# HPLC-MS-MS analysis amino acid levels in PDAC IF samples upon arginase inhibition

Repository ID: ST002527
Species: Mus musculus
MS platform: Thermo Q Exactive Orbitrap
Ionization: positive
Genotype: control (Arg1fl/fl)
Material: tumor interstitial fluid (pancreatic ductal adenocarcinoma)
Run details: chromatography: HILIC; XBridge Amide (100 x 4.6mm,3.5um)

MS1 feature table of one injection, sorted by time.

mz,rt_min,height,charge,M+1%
167.0835,7.31,3.7e5,-,-
152.1074,7.31,3.4e5,-,-
149.0596,7.31,3.2e5,-,-
209.1018,7.31,3.0e5,-,-
278.1707,7.31,2.9e5,-,-
131.0493,7.31,2.7e5,-,-
190.0859,7.31,2.6e5,-,-
231.0837,7.31,2.6e5,-,-
226.0240,7.31,2.6e5,-,-
207.1123,7.31,2.5e5,-,-
114.0724,7.31,2.5e5,-,-
210.0496,7.31,2.2e5,-,-
144.0806,7.31,2.2e5,-,-
249.0608,7.31,1.8e5,-,-
226.1280,7.31,1.8e5,-,-
262.2009,7.31,1.7e5,-,-
228.1956,7.31,1.7e5,-,-
252.0248,7.31,1.4e5,-,-
107.0490,7.31,1.0e5,-,-
174.1128,7.31,8.6e4,-,-
281.0086,7.31,8.1e4,-,-
296.0631,7.31,7.7e4,-,-
243.1334,7.31,7.3e4,-,-
312.0370,7.31,7.1e4,-,-
214.0692,7.31,6.9e4,-,-
326.1451,7.31,6.9e4,-,-
121.0783,7.31,6.3e4,-,-
309.9832,7.31,6.2e4,-,-
183.0244,7.31,5.0e4,-,-
258.0736,7.33,6.9e5,-,-
166.0935,7.33,6.6e5,-,-
166.0919,7.33,3.4e5,-,-
199.1162,7.33,3.0e5,-,-
132.1113,7.33,2.5e5,-,-
103.0542,7.33,2.4e5,-,-
177.1198,7.33,2.0e5,-,-
170.0810,7.33,2.0e5,-,-
408.1772,7.33,1.6e5,-,-
205.1050,7.33,1.5e5,-,-
259.1650,7.33,1.5e5,-,-
